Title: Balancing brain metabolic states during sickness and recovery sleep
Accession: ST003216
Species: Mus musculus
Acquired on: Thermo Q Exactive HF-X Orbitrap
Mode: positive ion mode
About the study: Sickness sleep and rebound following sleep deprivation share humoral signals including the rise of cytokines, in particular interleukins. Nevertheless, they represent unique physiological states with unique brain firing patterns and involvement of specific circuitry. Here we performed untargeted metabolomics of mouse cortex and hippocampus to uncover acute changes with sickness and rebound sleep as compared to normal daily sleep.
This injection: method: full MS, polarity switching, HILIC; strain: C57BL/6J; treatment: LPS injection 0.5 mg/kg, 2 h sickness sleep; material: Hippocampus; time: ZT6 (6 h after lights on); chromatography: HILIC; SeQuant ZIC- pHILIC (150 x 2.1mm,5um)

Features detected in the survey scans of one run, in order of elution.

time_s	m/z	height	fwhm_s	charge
1465	190.107	1.3e6	105	-
1466	239.139	4.4e6	16	-
1466	132.102	1.2e6	21	-
1467	217.107	2.4e6	5	-
1468	124.097	1.7e6	7	-
1474	104.070	4.2e6	8	-
1476	239.139	4.4e6	13	-
1477	194.084	3.8e6	13	-
1477	190.107	1.5e6	15	-
1480	113.071	7.3e5	6	-
1480	126.066	3.5e5	7	-
1480	87.055	3.1e5	5	-
1480	128.082	2.9e5	3	-
1481	98.071	1.7e6	3	-
1481	112.087	1.6e6	3	-
1481	140.082	1.2e6	3	-
1481	73.076	1.1e6	5	-
1481	137.082	1.1e6	9	-
1481	123.066	9.2e5	7	-
1481	84.056	7.2e5	5	-
1481	165.077	6.1e5	10	-
1481	110.071	6.1e5	5	-
1481	122.071	5.7e5	5	-
1481	136.087	4.7e5	6	-
1481	152.082	4.2e5	3	-
1481	167.093	4.0e5	3	-
1481	97.076	3.7e5	5	-
1481	117.066	3.3e5	6	-
1481	138.066	3.2e5	5	-
1481	206.103	3.0e5	5	-
1481	202.108	2.9e5	6	-
1481	191.093	2.9e5	8	-
1481	125.082	2.7e5	6	-
1481	209.103	2.7e5	5	-
1487	171.113	4.6e6	24	-
1487	114.066	2.4e6	30	-
1487	98.071	1.8e6	5	-
1487	73.076	1.1e6	5	-
1487	112.087	1.0e6	5	-
1487	140.082	7.2e5	5	-
1487	117.066	3.3e5	7	-
1487	126.066	3.3e5	5	-
1488	104.070	4.6e6	9	-
1488	239.139	4.4e6	11	-
1488	118.086	3.0e6	30	-
1488	217.107	2.5e6	23	-
1491	85.076	8.0e5	9	-
1491	110.071	4.6e5	8	-
1493	98.071	6.8e5	8	-
1495	194.084	4.1e6	17	-
1495	130.159	2.6e6	31	-
1498	124.097	1.9e6	13	-
1499	104.071	4.8e6	10	-
1499	171.113	4.6e6	8	-
1499	118.086	3.0e6	10	-
1500	239.139	4.4e6	8	-
1500	217.107	2.5e6	21	-
1509	98.071	2.2e6	5	-
1509	73.076	1.3e6	5	-
1509	112.087	1.1e6	5	-
1509	102.066	4.8e5	5	-
1509	156.077	3.0e5	5	-
1513	85.076	9.4e5	5	-
1514	98.071	3.7e6	5	-
1514	114.066	2.4e6	27	-
1514	112.087	2.3e6	5	-
1514	137.082	1.4e6	6	-
1514	110.071	1.4e6	5	-
1514	140.082	1.3e6	7	-
1514	122.071	1.1e6	5	-
1514	113.071	9.9e5	5	-
1514	97.076	9.7e5	5	-
1514	84.056	8.2e5	8	-
1514	126.066	7.4e5	6	-
1514	136.087	7.2e5	5	-
1514	99.055	6.9e5	9	-
1514	152.082	6.9e5	5	-
1514	151.098	6.2e5	7	-
1514	154.097	5.7e5	7	-
1514	155.093	5.6e5	7	-
1514	149.082	5.6e5	13	-
1514	167.093	5.4e5	9	-
1514	128.082	5.4e5	7	-
1514	125.082	5.3e5	5	-
1514	138.066	5.0e5	9	-
1514	111.055	4.5e5	9	-
1514	163.098	4.3e5	10	-
1514	164.093	4.3e5	8	-
1514	141.077	4.0e5	10	-
1514	193.108	3.9e5	10	-
1514	127.087	3.8e5	5	-
1514	181.108	3.7e5	7	-
1514	108.056	3.7e5	7	-
1514	156.077	3.7e5	8	-
1514	153.077	3.7e5	10	-
1514	169.108	3.5e5	7	-
1514	117.066	3.3e5	15	-
1514	206.104	3.2e5	10	-
1514	194.104	3.1e5	13	-
1514	87.055	3.0e5	7	-
1514	148.087	3.0e5	10	-
1514	175.098	2.9e5	14	-
1514	176.093	2.9e5	10	-
1514	161.082	2.8e5	10	-
1514	150.066	2.8e5	9	-
1514	134.071	2.7e5	10	-
1516	104.070	4.9e6	11	-
1517	85.076	2.3e6	5	-
1517	123.066	6.4e5	10	-
1517	103.087	5.3e5	10	-
1524	104.071	5.0e6	10	-
1524	217.107	2.2e6	10	-
1525	239.139	4.6e6	10	-
1525	194.084	4.5e6	33	-
1527	85.076	2.6e6	5	-
1527	98.071	1.1e6	5	-
1527	112.087	8.6e5	5	-
1527	110.071	7.2e5	5	-
1527	103.087	6.7e5	5	-
1527	140.082	6.2e5	5	-
1527	97.076	4.0e5	5	-
1527	76.039	3.8e5	6	-
1533	123.067	5.4e6	7	-
1533	137.082	5.4e6	5	-
1533	140.082	5.4e6	5	-
1533	98.071	5.0e6	5	-
1533	122.071	2.8e6	5	-
1533	110.071	2.5e6	5	-
1533	190.107	2.4e6	55	-
1533	136.087	2.1e6	7	-
1533	152.082	2.1e6	5	-
1533	149.082	2.0e6	8	-
1533	126.066	1.9e6	5	-
1533	202.109	1.8e6	8	-
1533	176.093	1.8e6	7	-
1533	138.066	1.7e6	5	-
1533	156.077	1.6e6	9	-
1533	167.093	1.6e6	6	-
1533	84.056	1.6e6	5	-
1533	191.093	1.6e6	7	-
1533	97.076	1.5e6	5	-
1533	95.060	1.4e6	5	-
1533	113.071	1.2e6	5	-
1533	125.082	1.1e6	6	-
1533	150.066	1.1e6	5	-
1533	153.077	9.4e5	8	-
1533	209.103	9.0e5	5	-
1533	111.055	8.9e5	5	-
1533	192.088	8.6e5	8	-
1533	99.055	8.3e5	7	-
1533	177.113	8.2e5	7	-
1533	128.082	7.9e5	7	-
1533	100.050	6.8e5	5	-
1533	117.066	6.7e5	7	-
1533	109.076	6.2e5	5	-
1533	184.108	5.5e5	9	-
1533	102.066	5.3e5	6	-
1533	101.035	4.6e5	5	-
1533	127.087	4.5e5	6	-
1533	204.124	4.3e5	9	-
1533	246.134	4.0e5	5	-
1533	192.124	3.8e5	5	-
1533	143.082	3.6e5	5	-
1533	115.087	3.5e5	3	-
1533	244.119	3.3e5	7	-
1533	244.131	3.2e5	5	-
1533	129.066	2.9e5	6	-
1533	100.039	2.8e5	6	-
1535	85.076	5.6e5	5	-
1544	112.087	4.6e6	5	-
1544	130.159	4.3e6	54	-
1544	101.071	3.9e6	5	-
1544	140.082	3.8e6	5	-
1544	137.082	2.9e6	6	-
1544	110.071	2.6e6	5	-
1544	122.071	2.2e6	5	-
1544	97.076	2.1e6	5	-
1544	113.071	2.1e6	5	-
1544	84.056	1.9e6	5	-
1544	151.097	1.7e6	5	-
1544	73.076	1.6e6	5	-
1544	136.087	1.5e6	6	-
1544	152.082	1.5e6	5	-
1544	154.097	1.4e6	8	-
1544	126.066	1.4e6	6	-
1544	87.055	1.4e6	5	-
1544	167.093	1.3e6	7	-
1544	132.102	1.3e6	82	-
1544	163.098	1.2e6	7	-
1544	99.055	1.2e6	5	-
1544	125.082	1.1e6	5	-
1544	138.066	1.1e6	5	-
1544	102.066	1.0e6	5	-
1544	95.060	1.0e6	5	-
1544	165.077	9.6e5	9	-
1544	103.087	9.6e5	7	-
1544	156.077	9.0e5	6	-
1544	89.071	8.7e5	5	-
1544	85.076	7.7e5	6	-
1544	127.087	7.4e5	5	-
